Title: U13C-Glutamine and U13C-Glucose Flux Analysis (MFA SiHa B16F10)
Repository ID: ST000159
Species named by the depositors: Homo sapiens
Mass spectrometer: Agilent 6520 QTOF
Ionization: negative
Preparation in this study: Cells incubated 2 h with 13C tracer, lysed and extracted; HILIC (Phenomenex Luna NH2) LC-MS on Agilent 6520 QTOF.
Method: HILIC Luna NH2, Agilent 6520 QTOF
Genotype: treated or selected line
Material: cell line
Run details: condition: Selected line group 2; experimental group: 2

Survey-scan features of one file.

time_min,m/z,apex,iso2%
0.64,194.906,3.7e3,-
0.82,289.059,4.2e3,-
1.94,232.925,1.8e4,-
1.96,325.022,4.0e3,48
1.96,249.039,3.4e3,-
1.97,286.912,5.5e3,49
2.19,186.973,8.1e3,-
2.27,343.171,4.8e3,-
2.36,473.218,1.7e4,-
2.36,205.159,7.1e3,-
2.39,445.186,3.0e4,6
2.39,223.048,9.1e3,-
2.46,599.232,6.0e3,26
2.46,641.571,3.8e3,-
2.47,701.587,3.8e3,34
2.51,59.015,1.2e4,-
2.51,313.079,8.4e3,18
2.51,165.042,8.4e3,-
2.52,405.156,1.7e4,14
2.52,239.059,1.1e4,13
2.52,441.133,6.0e3,44
2.52,285.099,5.6e3,14
2.54,996.010,1.1e4,-
2.54,211.079,7.9e3,-
2.54,966.000,7.8e3,15
2.54,331.267,6.0e3,10
2.54,292.891,5.8e3,15
2.54,93.035,4.5e3,-
2.56,233.154,5.8e3,-
2.57,391.288,1.1e4,11
2.62,264.159,1.1e4,-
2.64,554.346,4.3e3,-
2.74,388.155,2.8e4,6
2.79,245.077,4.4e3,-
2.81,367.027,5.6e3,-
2.84,248.972,5.3e3,-
2.92,215.033,8.2e3,-
2.94,733.549,1.1e4,43
2.96,614.455,3.4e3,-
2.97,865.502,1.4e4,-
3.01,867.515,7.0e3,66
3.02,421.226,1.0e5,8
3.02,759.565,2.0e4,-
3.04,283.032,4.7e3,-
3.11,819.517,1.4e4,-
3.12,465.303,4.6e4,11
3.12,293.178,6.7e3,-
3.14,464.313,4.1e3,-
3.17,747.564,8.1e3,-
3.19,820.521,7.9e3,-
3.19,217.035,3.4e3,-
3.21,822.531,5.6e3,-
3.21,436.283,3.9e3,-
3.22,265.147,1.5e4,7
3.22,339.199,7.5e3,-
3.22,492.345,6.6e3,-
3.22,500.277,4.3e3,-
3.24,367.104,1.1e4,-
3.24,480.308,3.9e3,-
3.26,372.127,2.3e4,-
3.29,373.125,7.4e4,-
3.31,325.184,1.8e4,9
3.32,223.050,1.5e4,-
3.32,369.120,4.4e3,-
3.36,221.052,4.3e4,-
3.36,311.168,1.6e4,8
3.42,297.152,5.3e3,-
3.42,765.574,4.0e3,-
3.42,288.052,3.6e3,-
3.44,761.580,5.0e4,-
3.44,289.051,1.4e4,-
3.44,687.542,5.6e3,-
3.44,305.009,4.3e3,-
3.51,763.574,1.5e4,-
3.52,616.470,7.0e3,-
3.52,771.525,3.5e3,-
3.54,719.486,1.0e4,-
3.56,745.502,8.2e3,-
3.56,764.571,6.3e3,-
3.57,725.510,4.2e3,-
3.59,209.084,8.9e3,-
3.59,723.505,5.0e3,-
3.61,737.527,4.1e3,-
3.64,733.510,3.6e3,-
3.64,207.136,3.4e3,-
3.66,677.475,3.7e3,-
3.67,327.233,8.2e3,-
3.71,329.248,3.4e3,-
3.72,832.652,5.7e3,-
3.77,212.087,4.3e3,-
3.77,736.503,4.3e3,-
3.79,283.264,1.2e5,4
3.79,469.347,1.2e4,-
3.79,241.073,8.8e3,-
3.79,303.233,3.4e3,-
3.81,281.248,4.5e4,-
3.81,776.545,2.8e4,-
3.82,757.550,1.1e4,-
3.82,758.554,9.7e3,-
3.82,759.555,8.6e3,-
3.84,747.518,7.4e4,24
3.84,750.528,6.5e4,30
3.84,721.501,1.9e4,-
3.84,756.547,1.3e4,-
3.86,753.537,3.7e4,40
3.86,773.533,3.7e4,-
3.86,467.327,6.7e3,-
3.86,269.247,4.5e3,-
3.87,279.232,6.8e3,-
3.87,724.509,4.2e3,-
3.87,267.234,3.5e3,-
3.89,187.006,1.6e4,-
3.89,777.549,1.3e4,93
3.89,351.220,5.4e3,-
3.92,441.316,1.2e4,-
3.92,261.252,3.6e3,-
3.94,255.233,1.5e5,3
3.96,283.162,8.3e3,-
3.96,764.554,3.7e3,-
3.99,253.217,1.4e4,-
4.01,374.137,1.1e4,-
4.01,297.243,5.1e3,-
4.02,375.140,2.3e4,-
4.04,187.090,1.3e4,-
4.04,342.159,7.3e3,-
4.04,705.508,5.2e3,-
4.06,316.170,3.6e5,-
4.06,304.052,6.6e3,-
4.06,110.045,3.8e3,-
4.07,181.071,2.1e4,-
4.07,227.201,1.1e4,-
4.09,130.087,6.6e5,1
4.11,379.145,1.4e5,-
4.11,378.147,4.7e4,-
4.11,315.167,2.0e4,-
4.11,381.158,1.4e4,-
4.11,89.039,8.9e3,-
4.11,380.159,6.8e3,-
4.11,241.217,5.1e3,-
4.12,118.041,3.0e4,-
4.12,311.154,7.4e3,-
4.12,312.163,5.5e3,-
4.12,154.062,4.8e3,-
4.14,167.065,1.9e4,-
4.14,559.208,7.0e3,-
4.14,377.147,6.0e3,-
4.14,100.031,4.3e3,-
4.16,184.072,1.0e4,-
4.16,881.521,3.5e3,-
4.17,565.228,1.5e4,-
4.17,105.038,1.1e4,-
4.17,136.051,6.9e3,-
4.17,564.229,6.2e3,-
4.19,92.035,5.3e4,-
4.19,123.048,2.8e4,-
4.21,185.076,1.7e5,-
4.21,310.150,4.5e4,-
4.22,61.021,2.3e4,-
4.22,157.036,4.3e3,-
4.24,883.533,2.0e4,-
4.24,857.519,1.3e4,-
4.26,720.497,1.5e4,-
4.26,74.025,9.3e3,-
4.27,149.054,1.2e4,-
4.27,243.063,7.8e3,-
4.27,859.531,6.7e3,-
4.29,303.158,1.2e4,-
4.29,860.531,8.2e3,-
4.29,909.550,7.1e3,-
4.29,869.555,4.9e3,65
4.31,269.211,7.2e3,-
4.32,88.041,5.5e3,-
4.34,484.238,4.9e3,-
4.36,833.518,3.9e3,-
4.37,301.152,1.0e4,-
4.41,302.155,1.6e5,-
4.41,304.161,4.2e3,-
4.42,269.147,9.1e3,-
4.47,911.564,8.4e3,-
4.49,290.040,4.7e3,-
4.49,781.568,3.7e3,-
4.51,885.549,7.2e4,-
4.51,293.176,6.6e3,-
4.51,199.170,5.4e3,-
4.52,888.562,1.8e4,-
4.52,406.155,5.0e3,-
4.56,775.549,1.1e4,-
4.57,889.567,1.1e4,-
4.57,367.064,3.5e3,-
4.59,891.573,5.7e3,-
4.59,599.232,3.7e3,-
4.64,887.560,2.5e4,-
4.64,890.571,6.4e3,-
4.66,862.551,6.1e3,-
4.67,893.579,3.7e3,-
4.69,470.227,5.3e3,-
4.72,328.144,7.2e3,-
4.76,116.072,5.2e5,-
4.76,271.101,1.2e4,-
4.76,255.133,9.9e3,-
